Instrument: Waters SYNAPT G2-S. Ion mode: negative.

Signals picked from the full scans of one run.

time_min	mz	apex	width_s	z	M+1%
4.90	384.023	3.9e2	4	-	-
4.90	321.157	3.4e2	9	-	-
4.90	273.984	3.2e2	19	-	-
4.90	235.941	3.1e2	15	-	-
4.90	337.033	3.1e2	14	-	-
4.90	272.152	2.8e2	6	-	-
4.91	441.175	4.2e3	6	1	14
4.91	242.140	9.6e2	8	-	-
4.91	457.147	7.8e2	4	-	-
4.91	433.208	7.1e2	8	-	-
4.91	439.161	6.0e2	5	-	-
4.91	198.114	5.7e2	6	-	-
4.91	359.171	5.5e2	17	-	-
4.91	411.166	4.4e2	5	-	-
4.91	525.272	4.4e2	4	-	-
4.91	471.154	4.3e2	4	-	-
4.91	395.169	4.2e2	7	-	-
4.91	524.066	3.8e2	4	-	-
4.91	179.056	3.4e2	6	-	-
4.91	119.035	3.2e2	4	-	-
4.93	323.162	4.0e3	5	1	20
4.93	425.182	2.5e3	5	-	-
4.93	927.430	2.2e3	7	2	66
4.93	515.119	1.0e3	3	-	-
4.93	976.415	9.5e2	7	2	68
4.93	748.387	8.6e2	4	-	-
4.93	337.018	7.1e2	9	1	22
4.93	613.088	5.1e2	3	-	-
4.93	473.112	4.2e2	3	-	-
4.93	111.008	3.4e2	39	-	-
4.93	938.925	3.0e2	6	-	-
4.93	394.079	2.6e2	25	-	-
4.95	263.129	3.1e3	5	1	22
4.95	255.066	2.2e3	17	1	17
4.95	405.213	7.3e2	5	-	-
4.95	219.140	3.5e2	6	-	-
4.95	1025.398	3.5e2	5	-	-
4.98	240.124	2.0e3	5	-	-
4.98	273.171	7.6e2	5	-	-
4.98	376.144	3.9e2	21	-	-
4.98	333.627	2.9e2	15	-	-
4.99	221.118	6.0e2	7	-	-
4.99	238.891	5.7e2	27	-	-
4.99	137.097	5.5e2	6	-	-
4.99	204.068	3.7e2	5	-	-
5.01	221.079	4.2e3	5	1	13
5.01	199.097	4.2e3	5	1	14
5.01	319.047	2.4e3	5	-	-
5.01	361.150	1.9e3	6	-	-
5.01	223.061	1.5e3	5	-	-
5.01	429.214	1.2e3	6	1	29
5.01	283.050	9.1e2	5	-	-
5.01	341.029	9.0e2	5	-	-
5.01	356.997	6.8e2	5	-	-
5.01	237.053	5.4e2	4	-	-
5.01	391.106	4.8e2	6	-	-
5.01	299.024	4.8e2	4	-	-
5.01	248.990	4.5e2	29	-	-
5.01	454.966	3.9e2	11	-	-
5.01	417.213	3.8e2	8	-	-
5.01	288.127	3.8e2	6	-	-
5.01	135.082	3.6e2	4	-	-
5.01	179.072	2.9e2	4	-	-
5.01	350.983	2.9e2	4	-	-
5.01	245.043	2.8e2	4	-	-
5.03	387.203	3.9e3	6	1	26
5.03	443.067	1.2e3	5	-	-
5.03	197.118	7.4e2	9	-	-
5.03	349.977	6.6e2	5	-	-
5.03	507.153	5.4e2	5	-	-
5.03	454.956	3.4e2	12	-	-
5.03	344.019	3.2e2	4	-	-
5.03	263.114	3.1e2	11	-	-
5.03	289.067	2.7e2	5	-	-
5.03	437.149	2.6e2	6	-	-
5.04	385.187	3.0e3	5	1	21
5.04	268.156	1.5e3	5	-	-
5.04	381.229	6.8e2	4	-	-
5.04	186.113	5.0e2	6	-	-
5.04	352.824	4.1e2	41	-	-
5.04	505.137	3.3e2	5	-	-
5.04	246.077	3.3e2	5	-	-
5.04	135.045	2.9e2	18	-	-
5.06	259.097	4.1e3	5	-	-
5.06	215.108	8.4e2	5	-	-
5.06	215.002	7.0e2	23	-	-
5.06	359.169	4.4e2	7	-	-
5.06	259.995	4.3e2	9	-	-
5.06	227.108	4.3e2	5	-	-
5.06	379.047	4.0e2	5	-	-
5.06	432.224	3.3e2	7	-	-
5.08	243.124	1.6e3	11	-	-
5.08	461.073	8.2e2	7	-	-
5.08	457.079	5.3e2	6	-	-
5.08	196.885	4.5e2	14	-	-
5.08	409.147	4.2e2	6	-	-
5.08	393.160	3.1e2	8	-	-
5.08	167.050	2.6e2	19	-	-
5.10	387.166	4.2e3	5	1	26
5.10	284.149	1.4e3	5	-	-
5.10	232.874	7.4e2	32	-	-
5.10	376.105	6.5e2	4	-	-
5.10	1013.462	4.7e2	6	1	74
5.10	202.051	4.2e2	27	-	-
5.10	337.027	3.6e2	11	-	-
5.10	657.270	2.9e2	4	-	-
5.10	485.134	2.5e2	5	-	-
5.11	260.096	3.9e3	30	-	-
5.11	330.842	7.9e2	45	-	-
5.11	225.055	6.3e2	29	-	-
5.11	209.060	6.0e2	30	-	-
5.11	324.143	5.0e2	5	-	-
5.11	347.187	4.6e2	4	-	-
5.11	337.009	4.1e2	11	-	-
5.11	333.606	3.5e2	25	-	-
5.11	262.093	3.1e2	28	-	-
5.11	507.117	2.7e2	7	-	-
5.13	626.369	2.6e3	6	1	28
5.13	724.336	1.2e3	7	1	47
5.13	288.182	7.2e2	6	-	-
5.13	248.900	5.2e2	28	-	-
5.13	387.113	4.6e2	7	-	-
5.13	323.136	4.2e2	5	-	-
5.13	689.004	3.5e2	10	-	-
5.13	270.829	3.2e2	21	-	-
5.13	525.274	3.1e2	5	-	-
5.13	252.045	2.6e2	14	-	-
5.13	197.061	2.6e2	13	-	-
5.16	938.970	4.3e3	7	2	95
5.16	266.140	2.4e3	6	-	-
5.16	987.954	1.7e3	8	2	101
5.16	452.958	1.3e3	24	-	-
5.16	1036.937	6.0e2	9	2	129
5.16	333.661	4.2e2	8	-	-
5.16	998.951	4.1e2	6	2	87
5.16	462.967	3.7e2	12	-	-
5.16	201.113	3.6e2	6	-	-
5.16	427.198	3.4e2	7	-	-
5.16	196.052	3.2e2	22	-	-
5.16	333.549	3.2e2	11	-	-
5.16	400.996	2.7e2	25	-	-
5.18	255.057	1.6e3	30	-	-
5.18	265.145	9.6e2	6	-	-
5.18	261.100	5.2e2	29	-	-
5.18	950.459	5.1e2	6	-	-
5.18	208.053	4.0e2	14	-	-
5.18	218.905	3.9e2	39	-	-
5.18	251.099	3.4e2	11	-	-
5.18	232.882	3.3e2	7	-	-
5.18	322.843	3.0e2	10	-	-
5.19	456.158	8.3e2	16	1	25
5.19	1036.369	8.3e2	4	1	64
5.19	1148.498	6.1e2	4	1	76
5.19	573.743	5.6e2	6	2	90
5.19	333.704	2.6e2	13	-	-
5.21	938.395	4.1e3	6	1	48
5.21	180.912	1.4e3	70	-	-
5.21	1036.361	8.1e2	6	1	65
5.21	960.379	3.9e2	5	-	-
5.21	193.034	3.4e2	13	-	-
5.21	395.877	2.9e2	47	-	-
5.21	323.079	2.9e2	4	-	-
5.23	203.129	3.7e3	4	1	10
5.23	379.144	1.1e3	9	1	29
5.23	199.097	1.0e3	7	-	-
5.23	361.187	9.0e2	6	1	16
5.23	448.219	7.6e2	5	1	15
5.23	223.040	6.9e2	32	-	-
5.23	195.045	6.2e2	29	-	-
5.23	481.139	3.9e2	10	-	-
5.23	241.882	3.6e2	17	-	-
5.23	333.712	2.7e2	24	-	-
5.23	245.859	2.5e2	23	-	-
5.24	700.333	4.0e3	7	2	78
5.24	452.196	1.9e3	5	-	-
5.24	224.047	8.2e2	26	-	-
5.24	503.123	6.2e2	5	-	-
5.24	136.922	2.9e2	50	-	-
5.24	357.155	2.6e2	7	-	-
5.26	262.112	1.9e3	31	-	-
5.26	483.178	1.3e3	5	1	24
5.26	157.088	5.8e2	4	-	-
5.26	196.098	2.9e2	8	-	-
5.26	245.000	2.8e2	23	-	-
5.28	391.198	9.5e2	4	-	-
5.28	200.129	7.5e2	7	-	-
5.28	749.317	5.8e2	7	2	87
5.28	278.880	5.5e2	28	-	-
5.28	443.193	4.3e2	7	-	-
5.28	152.895	2.5e2	21	-	-
5.30	284.151	1.5e3	5	-	-
5.30	194.927	5.7e2	58	-	-
5.30	395.174	3.3e2	7	-	-
5.30	456.808	3.2e2	8	-	-
5.30	511.059	2.6e2	17	-	-
5.31	1106.430	2.4e3	6	1	44
5.31	355.139	1.4e3	6	-	-
5.31	552.710	1.2e3	5	2	44
5.31	435.226	5.7e2	4	-	-
5.31	475.088	5.6e2	5	-	-
5.31	334.133	5.1e2	24	-	-
5.31	364.145	3.3e2	19	-	-
5.31	269.139	3.1e2	8	-	-
5.34	824.491	1.2e3	6	-	-
5.34	365.035	4.9e2	15	-	-
5.36	473.146	2.9e3	6	1	22
5.36	256.155	1.7e3	6	-	-
5.36	247.839	7.3e2	16	-	-
5.36	243.123	5.9e2	6	-	-
5.36	186.929	5.9e2	11	-	-
5.36	373.187	5.7e2	7	-	-
5.36	152.917	5.4e2	16	-	-
5.36	922.457	4.8e2	5	1	53
5.36	358.841	4.4e2	17	-	-
5.36	453.961	3.0e2	24	-	-
5.38	339.108	7.9e2	5	-	-
5.38	254.857	7.8e2	26	-	-
5.38	270.135	6.6e2	6	-	-
5.38	571.117	4.4e2	5	-	-
5.38	365.012	3.7e2	7	-	-
5.38	360.183	3.1e2	6	-	-
5.38	345.155	2.6e2	9	-	-
5.39	216.909	2.9e3	63	-	-
5.39	266.140	1.0e3	5	-	-
5.39	351.018	8.4e2	27	-	-
5.39	343.916	5.9e2	21	-	-
5.39	263.129	5.1e2	7	-	-
5.39	336.859	5.1e2	26	-	-
5.39	387.163	3.3e2	9	-	-
5.39	259.098	2.9e2	7	-	-
5.41	306.063	1.3e3	4	-	-
5.41	431.229	6.9e2	4	-	-
5.41	1081.530	5.6e2	4	1	40
5.41	291.091	4.9e2	13	-	-
5.41	254.101	4.6e2	5	-	-
5.41	316.072	3.8e2	4	-	-
5.41	374.808	3.2e2	20	-	-
5.41	315.102	2.7e2	20	-	-
5.41	142.123	2.4e2	5	-	-
5.41	271.116	2.4e2	8	-	-
5.43	473.073	3.7e3	6	1	27
5.43	297.041	1.6e3	6	1	22
5.43	433.116	1.3e3	4	-	-
5.43	375.167	7.8e2	5	-	-
5.43	269.046	5.0e2	9	-	-
5.43	571.040	4.9e2	5	-	-
5.43	224.045	4.6e2	13	-	-
5.43	495.056	4.4e2	7	-	-
5.43	157.123	3.8e2	4	-	-
5.43	540.264	2.5e2	4	-	-
5.44	1041.163	7.0e2	6	3	166
5.44	243.160	5.6e2	9	-	-
5.44	1073.821	4.9e2	5	3	164
5.44	171.102	4.6e2	9	-	-
5.44	1106.809	4.6e2	4	3	108
5.44	323.199	3.6e2	5	-	-
5.44	421.116	3.3e2	7	-	-
5.44	145.930	3.3e2	5	-	-
5.44	226.918	3.0e2	42	-	-
5.46	240.124	5.7e2	6	-	-
5.46	447.127	4.4e2	5	-	-
5.46	299.057	3.1e2	6	-	-
5.48	201.113	1.7e3	6	-	-
5.48	245.140	8.9e2	5	-	-
5.48	289.067	4.4e2	5	-	-
5.48	445.209	3.6e2	10	-	-
5.48	260.989	3.5e2	20	-	-
5.48	559.112	2.5e2	9	-	-
5.50	319.048	3.3e3	6	1	15
5.50	211.043	2.9e3	17	1	16
5.50	473.146	2.4e3	5	-	-
5.50	439.162	2.4e3	6	1	20
5.50	341.029	1.5e3	6	-	-
5.50	292.003	1.3e3	16	-	-
5.50	336.014	1.0e3	10	-	-
5.50	454.962	9.6e2	7	-	-
5.50	349.977	9.0e2	5	-	-
5.50	299.023	9.0e2	5	-	-
5.50	237.054	8.3e2	6	-	-
5.50	137.097	8.0e2	5	-	-
5.50	432.979	6.4e2	5	-	-
5.50	350.985	5.0e2	5	-	-
5.50	337.017	4.0e2	14	-	-
5.50	244.999	3.7e2	31	-	-
5.52	491.031	2.2e3	5	-	-
5.52	175.025	2.0e3	5	-	-
5.52	268.038	1.9e3	19	-	-
5.52	113.024	1.5e3	5	-	-
5.52	292.997	1.2e3	17	-	-
5.52	336.026	1.0e3	16	-	-
5.52	360.113	7.1e2	10	-	-
5.52	439.069	6.4e2	7	-	-
5.52	369.120	6.0e2	4	-	-
5.52	116.928	5.5e2	40	-	-
5.52	259.995	5.5e2	18	-	-
5.52	285.171	4.9e2	6	-	-
5.52	280.120	4.7e2	5	-	-
5.52	527.085	4.5e2	7	-	-
5.52	251.095	4.4e2	18	-	-
5.52	423.167	4.3e2	5	-	-
5.52	187.007	4.2e2	10	-	-
5.52	254.142	4.0e2	8	-	-
5.54	410.128	1.7e3	7	1	22
5.54	272.150	8.0e2	6	-	-
5.54	365.028	6.8e2	11	-	-
5.54	395.028	3.5e2	15	-	-
5.54	218.980	2.9e2	34	-	-
5.56	1162.567	1.0e3	3	-	-
5.56	1163.238	6.0e2	4	-	-
5.56	219.104	2.6e2	15	-	-
5.56	241.883	2.6e2	8	-	-
5.58	381.102	1.6e3	15	1	22
5.58	199.134	1.4e3	4	-	-
5.58	225.111	3.8e2	6	-	-
5.58	454.973	2.8e2	16	-	-
5.59	214.145	1.4e3	4	-	-
5.59	459.235	1.0e3	5	-	-
5.59	248.900	5.1e2	7	-	-
5.59	259.097	4.5e2	5	-	-
5.59	379.037	3.6e2	19	-	-
5.61	301.129	3.2e3	4	-	-
5.61	116.035	2.7e3	4	-	-
5.61	270.136	1.2e3	9	-	-
5.61	362.089	1.2e3	5	1	25
5.61	509.040	1.1e3	21	-	-
5.61	453.174	7.5e2	4	-	-
5.61	310.127	7.0e2	4	-	-
5.61	342.066	4.5e2	7	-	-
5.61	282.138	3.7e2	3	-	-
5.61	269.040	3.6e2	6	-	-
5.63	371.208	2.0e3	5	1	22
5.63	473.133	1.8e3	4	-	-
5.63	459.095	1.1e3	4	-	-
5.63	232.877	4.2e2	9	-	-
5.63	313.166	3.0e2	8	-	-
5.64	196.098	1.6e3	5	-	-
5.64	511.084	1.3e3	4	-	-
5.64	232.995	9.7e2	18	-	-
5.64	517.097	8.1e2	4	-	-
5.64	526.042	8.1e2	6	-	-
5.64	395.172	7.7e2	7	1	27
5.64	240.043	5.3e2	19	-	-
5.64	527.055	5.0e2	5	-	-
5.64	459.122	4.2e2	4	-	-
5.64	229.145	2.8e2	8	-	-
5.66	267.066	1.7e3	5	-	-
5.66	245.139	1.4e3	11	-	-
5.66	254.140	1.3e3	5	-	-
5.66	255.160	1.2e3	9	-	-
5.66	541.066	9.7e2	5	-	-
5.66	252.043	6.7e2	8	-	-
5.66	299.186	4.0e2	12	-	-
5.66	234.992	2.5e2	7	-	-
5.68	431.228	2.0e3	4	-	-
5.68	525.035	1.4e3	38	-	-
5.68	175.024	1.4e3	8	-	-
5.68	415.188	9.0e2	7	1	19
5.68	200.986	5.8e2	28	-	-
5.68	261.007	3.8e2	26	-	-
5.68	543.038	3.2e2	11	-	-
5.68	307.167	2.6e2	7	-	-
5.71	547.078	3.4e3	5	1	18
5.71	401.146	2.3e3	4	-	-
5.71	221.080	2.3e3	5	-	-
5.71	373.131	1.8e3	5	1	33
5.71	471.092	1.8e3	5	-	-
5.71	273.077	1.5e3	6	-	-
5.71	569.062	8.3e2	5	-	-
5.71	319.047	6.5e2	5	-	-
5.71	206.953	2.7e2	12	-	-
5.72	811.842	2.6e3	3	-	-
5.72	285.134	2.0e3	8	-	-
5.72	774.352	1.7e3	3	-	-
5.72	241.145	9.8e2	5	-	-
5.72	427.163	9.2e2	5	-	-
5.72	269.139	7.9e2	7	-	-
5.72	308.151	3.9e2	7	-	-
5.72	251.129	3.6e2	12	-	-
5.72	199.997	3.5e2	17	-	-
5.72	297.171	2.7e2	15	-	-
5.72	262.014	2.6e2	16	-	-
5.74	463.125	2.0e3	4	-	-
5.74	281.140	1.7e3	15	1	26
5.74	395.080	5.9e2	12	-	-
5.74	266.140	5.6e2	6	-	-
5.74	191.020	5.3e2	38	-	-
5.74	307.118	4.4e2	5	-	-
5.74	267.099	2.8e2	6	-	-
5.76	387.167	4.0e3	4	1	28
5.76	318.063	1.9e3	8	-	-
5.76	229.018	1.6e3	15	-	-
5.76	473.111	1.4e3	3	-	-
5.76	266.101	1.3e3	8	-	-
5.76	287.108	1.2e3	11	-	-
5.76	298.130	1.2e3	8	-	-
5.76	349.202	9.7e2	4	-	-
5.76	197.118	9.2e2	6	-	-
5.76	371.136	8.2e2	6	-	-
5.76	298.040	7.4e2	10	-	-
5.76	328.071	6.3e2	7	-	-
